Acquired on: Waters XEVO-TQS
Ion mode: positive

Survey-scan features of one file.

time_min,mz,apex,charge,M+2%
8.75,357.865,6.3e6,-,-
8.81,606.360,8.8e6,-,-
8.81,666.976,7.6e6,-,-
8.81,518.090,6.8e6,-,-
8.81,711.270,6.7e6,-,-
8.81,535.245,6.2e6,-,-
8.86,150.125,2.4e7,-,-
8.86,149.996,2.4e7,-,-
8.86,652.190,7.8e6,-,-
8.86,535.181,7.8e6,-,-
8.86,667.104,6.6e6,-,-
8.86,474.178,6.0e6,-,-
8.86,842.355,6.0e6,-,-
8.91,150.189,2.4e7,-,-
8.91,490.629,1.1e7,-,-
8.91,651.998,7.3e6,-,-
8.91,518.410,7.2e6,-,-
8.91,628.571,6.5e6,-,-
9.02,149.868,2.4e7,-,-
9.02,623.259,8.8e6,-,-
9.02,358.185,7.4e6,-,-
9.07,623.002,8.3e6,-,-
9.12,628.251,7.3e6,-,-
9.17,750.314,7.3e6,-,-
9.17,239.946,6.7e6,-,-
9.23,388.336,7.7e6,-,-
9.33,684.066,2.6e7,-,-
9.33,683.874,2.5e7,-,-
9.33,684.002,2.5e7,-,-
9.33,683.938,2.5e7,-,-
9.33,683.810,2.4e7,-,-
9.33,683.746,2.4e7,-,-
9.33,683.682,2.3e7,-,-
9.33,683.618,2.3e7,-,-
9.33,684.130,2.2e7,-,-
9.33,684.195,2.1e7,-,-
9.33,684.258,2.1e7,-,-
9.33,684.322,2.1e7,-,-
9.33,683.554,2.0e7,-,-
9.33,684.579,2.0e7,-,-
9.33,684.899,1.9e7,-,-
9.33,684.450,1.9e7,-,-
9.33,684.387,1.9e7,-,-
9.33,684.514,1.8e7,-,-
9.33,684.771,1.7e7,-,-
9.33,685.027,1.7e7,-,-
9.33,684.706,1.6e7,-,-
9.33,685.155,1.6e7,-,-
9.33,685.091,1.6e7,-,-
9.33,683.426,1.6e7,-,-
9.33,684.963,1.6e7,-,-
9.33,683.490,1.6e7,-,-
9.33,686.051,1.5e7,-,-
9.33,684.835,1.5e7,-,-
9.33,684.643,1.5e7,-,-
9.33,685.219,1.5e7,-,-
9.33,685.411,1.5e7,-,-
9.33,685.475,1.4e7,-,-
9.33,685.667,1.4e7,-,-
9.33,685.347,1.4e7,-,-
9.33,685.603,1.4e7,-,-
9.33,685.859,1.4e7,-,-
9.33,685.795,1.4e7,-,-
9.33,685.923,1.3e7,-,-
9.33,685.731,1.3e7,-,-
9.33,685.539,1.3e7,-,-
9.33,686.115,1.3e7,-,-
9.33,685.987,1.3e7,-,-
9.33,685.283,1.3e7,-,-
9.33,686.179,1.2e7,-,-
9.33,686.243,1.1e7,-,-
9.33,388.208,8.1e6,-,-
9.39,487.877,1.1e7,-,-
9.39,760.875,1.1e7,-,-
9.39,686.307,9.0e6,-,-
9.44,757.931,3.2e7,-,-
9.44,757.995,3.0e7,-,-
9.44,757.803,3.0e7,-,-
9.44,758.251,2.9e7,-,-
9.44,757.675,2.9e7,-,-
9.44,757.547,2.9e7,-,-
9.44,758.187,2.8e7,-,-
9.44,758.059,2.8e7,-,-
9.44,757.867,2.8e7,-,-
9.44,757.739,2.7e7,-,-
9.44,758.123,2.6e7,-,-
9.44,757.611,2.6e7,-,-
9.44,758.379,2.4e7,-,-
9.44,758.443,2.4e7,-,-
9.44,758.315,2.4e7,-,-
9.44,758.891,2.4e7,-,-
9.44,758.699,2.3e7,-,-
9.44,758.507,2.3e7,-,-
9.44,758.955,2.3e7,-,-
9.44,759.019,2.2e7,-,-
9.44,759.083,2.2e7,-,-
9.44,759.915,2.2e7,-,-
9.44,759.467,2.2e7,-,-
9.44,758.635,2.2e7,-,-
9.44,759.339,2.1e7,-,-
